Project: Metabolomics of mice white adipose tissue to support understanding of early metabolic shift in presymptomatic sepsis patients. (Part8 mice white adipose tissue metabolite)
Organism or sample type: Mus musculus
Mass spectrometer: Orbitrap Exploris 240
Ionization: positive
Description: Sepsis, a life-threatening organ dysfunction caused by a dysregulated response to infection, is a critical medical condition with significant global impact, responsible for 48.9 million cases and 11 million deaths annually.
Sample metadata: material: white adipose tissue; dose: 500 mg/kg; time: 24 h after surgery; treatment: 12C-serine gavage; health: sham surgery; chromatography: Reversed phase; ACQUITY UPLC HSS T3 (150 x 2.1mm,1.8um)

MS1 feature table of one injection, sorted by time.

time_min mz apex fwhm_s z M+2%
6.39 102.091 1.9e5 10 - -
6.39 283.213 1.4e5 3 - -
6.39 199.097 9.3e4 4 - -
6.39 181.086 7.4e4 5 - -
6.40 581.380 7.6e4 3 - -
6.40 419.775 7.3e4 3 - -
6.40 197.128 7.1e4 4 - -
6.40 237.133 5.4e4 4 - -
6.42 149.074 3.3e5 3 - -
6.42 301.119 2.2e5 3 - -
6.42 278.232 1.4e5 5 - -
6.42 211.144 1.0e5 5 - -
6.42 246.206 6.2e4 4 - -
6.43 115.075 2.4e5 10 - -
6.44 358.222 3.4e5 3 - -
6.44 129.055 1.8e5 4 - -
6.44 101.060 1.6e5 5 - -
6.44 374.239 1.6e5 4 - -
6.44 279.135 1.5e5 4 - -
6.44 72.044 6.7e4 66 - -
6.44 207.099 6.2e4 4 - -
6.45 202.180 3.4e5 3 - -
6.45 81.070 2.5e5 3 - -
6.45 127.075 1.8e5 3 - -
6.45 234.134 1.4e5 3 - -
6.45 122.060 8.3e4 3 - -
6.45 125.060 5.7e4 23 - -
6.46 156.102 3.0e5 3 - -
6.46 270.191 1.3e5 3 - -
6.46 462.291 1.3e5 3 - -
6.46 174.112 1.1e5 4 - -
6.46 139.075 8.8e4 25 - -
6.46 188.128 7.6e4 5 - -
6.46 196.094 6.4e4 4 - -
6.46 175.036 5.6e4 66 - -
6.46 93.070 5.4e4 25 - -
6.47 583.377 4.8e5 6 2 -
6.47 650.360 3.0e5 3 3 -
6.47 389.588 2.2e5 6 3 -
6.47 115.037 8.3e4 49 - -
6.47 333.300 7.7e4 156 - -
6.47 243.122 6.4e4 13 - -
6.47 248.900 6.3e4 65 - -
6.49 460.239 2.1e5 3 - -
6.49 328.197 2.1e5 3 - -
6.49 158.118 1.7e5 6 - -
6.49 222.149 1.3e5 6 - -
6.49 236.072 8.3e4 52 - -
6.49 419.316 7.7e4 66 - -
6.49 90.091 6.3e4 66 - -
6.49 283.263 5.9e4 66 - -
6.49 189.112 5.4e4 7 - -
6.50 636.160 1.9e5 2 - -
6.50 635.959 1.5e5 2 - -
6.50 179.128 1.5e5 3 - -
6.50 141.091 1.4e5 24 - -
6.50 635.759 1.0e5 3 - -
6.50 200.128 1.0e5 8 - -
6.50 636.361 1.0e5 3 - -
6.50 218.139 9.5e4 4 - -
6.50 180.100 7.0e4 6 - -
6.50 258.170 6.0e4 3 - -
6.51 163.096 1.2e5 3 - -
6.51 113.096 1.1e5 4 - -
6.51 71.049 1.0e5 5 - -
6.51 191.128 9.9e4 5 - -
6.51 209.165 6.3e4 3 - -
6.52 414.249 3.7e5 4 - -
6.52 665.791 9.1e4 3 - -
6.53 446.260 5.9e5 3 1 -
6.53 297.191 1.7e5 3 - -
6.53 99.044 1.6e5 6 - -
6.53 314.217 1.5e5 4 - -
6.53 160.133 1.4e5 4 - -
6.53 142.123 6.5e4 4 - -
6.53 97.101 5.6e4 10 - -
6.54 195.088 2.7e5 3 - -
6.54 418.265 1.8e5 3 - -
6.54 217.107 1.2e5 4 - -
6.54 154.123 9.3e4 3 - -
6.54 157.086 9.1e4 5 - -
6.55 252.166 6.2e5 3 2 -
6.55 503.325 5.1e5 3 1 29
6.55 372.202 4.1e5 3 - -
6.55 253.164 2.1e5 3 - -
6.55 197.081 1.3e5 3 - -
6.55 213.073 1.0e5 3 - -
6.57 504.265 1.8e5 3 - -
6.57 302.196 7.9e4 5 - -
6.57 239.125 6.8e4 7 - -
6.57 217.068 6.4e4 32 - -
6.57 342.212 5.3e4 3 - -
6.58 415.254 1.4e5 3 - -
6.58 349.217 9.4e4 3 - -
6.59 772.549 1.1e5 3 - -
6.59 152.071 8.7e4 6 - -
6.59 128.107 8.3e4 137 - -
6.59 772.437 8.2e4 5 - -
6.59 104.071 6.3e4 65 - -
6.59 205.988 6.2e4 49 - -
6.60 372.223 2.4e5 3 - -
6.60 314.217 1.8e5 3 - -
6.60 177.091 1.1e5 3 - -
6.60 97.065 1.1e5 25 - -
6.60 782.107 8.1e4 4 - -
6.60 772.327 8.0e4 3 3 -
6.60 432.783 7.0e4 3 - -
6.60 116.107 6.4e4 48 - -
6.60 382.837 6.2e4 33 - -
6.60 155.118 5.4e4 4 - -
6.60 228.232 5.3e4 66 - -
6.61 490.286 5.3e5 3 1 -
6.61 225.160 2.8e5 3 - -
6.61 497.480 2.5e5 3 2 -
6.61 155.107 1.0e5 21 - -
6.61 312.165 7.1e4 3 - -
6.61 781.994 7.1e4 3 - -
6.62 187.096 3.8e5 3 - -
6.62 171.102 2.8e5 4 - -
6.62 153.091 1.6e5 3 - -
6.62 111.080 1.4e5 3 - -
6.62 314.850 1.2e5 64 - -
6.62 123.080 1.2e5 6 - -
6.62 204.123 1.1e5 2 - -
6.62 209.078 1.0e5 3 - -
6.62 151.075 9.4e4 4 - -
6.62 107.086 9.3e4 14 - -
6.62 99.080 9.1e4 4 - -
6.62 184.133 6.3e4 6 - -
6.62 197.117 5.3e4 5 - -
6.63 136.076 9.0e4 3 - -
6.63 304.894 6.6e4 18 - -
6.67 116.063 5.8e5 3 - -
6.68 163.031 6.4e5 3 - -
6.68 115.055 5.8e5 3 - -
6.68 534.312 5.1e5 3 - -
6.68 88.968 3.5e5 5 - -
6.69 164.984 3.7e5 4 - -
6.69 146.081 1.4e5 144 - -
6.71 267.180 3.6e5 3 - -
6.71 388.254 1.7e5 9 - -
6.71 172.152 1.5e5 34 - -
6.71 155.154 1.4e5 17 - -
6.71 133.086 1.3e5 34 - -
6.71 83.085 1.1e5 33 - -
6.72 167.107 5.2e5 9 - -
6.72 73.065 4.9e5 3 - -
6.72 143.107 3.6e5 21 - -
6.72 129.091 1.6e5 3 - -
6.72 167.091 1.6e5 34 - -
6.72 199.126 1.3e5 5 - -
6.72 139.112 1.2e5 4 - -
6.72 207.099 1.0e5 7 - -
6.72 255.232 9.2e4 11 - -
6.72 211.094 7.5e4 11 - -
6.72 148.097 6.4e4 9 - -
6.73 578.338 4.4e5 3 - -
6.73 306.191 4.0e5 3 - -
6.73 227.022 3.6e5 5 - -
6.73 393.755 3.3e5 4 2 -
6.73 223.154 3.2e5 14 - -
6.73 225.131 2.5e5 26 - -
6.73 117.055 1.8e5 6 - -
6.73 267.015 1.1e5 5 - -
6.73 109.065 1.1e5 33 - -
6.73 241.038 1.1e5 6 - -
6.73 331.079 1.1e5 4 - -
6.73 103.075 9.9e4 4 - -
6.73 223.094 9.1e4 7 - -
6.73 253.068 8.3e4 3 - -
6.74 206.154 5.5e5 4 - -
6.74 310.150 3.9e5 5 - -
6.74 194.025 2.1e5 3 - -
6.74 85.065 1.2e5 34 - -
6.74 271.115 1.2e5 3 - -
6.75 123.117 4.8e5 3 - -
6.75 209.115 4.0e5 3 - -
6.75 107.085 3.3e5 5 - -
6.75 151.112 1.5e5 4 - -
6.75 199.058 7.8e4 9 - -
6.75 253.141 6.6e4 9 - -
6.75 144.102 5.4e4 9 - -
6.76 117.091 3.2e5 7 - -
6.76 460.275 2.4e5 3 - -
6.76 313.310 7.7e4 10 - -
6.76 86.060 7.1e4 11 - -
6.76 131.070 6.1e4 9 - -
6.76 198.185 6.1e4 9 - -
6.78 233.102 4.2e5 5 - -
6.78 293.123 2.6e5 5 - -
6.78 550.344 1.4e5 3 - -
6.78 187.096 1.2e5 12 - -
6.78 244.154 8.5e4 5 - -
6.78 316.109 7.9e4 4 - -
6.78 99.080 7.2e4 10 - -
6.78 324.165 7.0e4 4 - -
6.79 346.324 4.1e5 3 3 -
6.79 312.202 2.1e5 3 - -
6.79 622.365 1.7e5 3 - -
6.79 402.270 1.6e5 5 - -
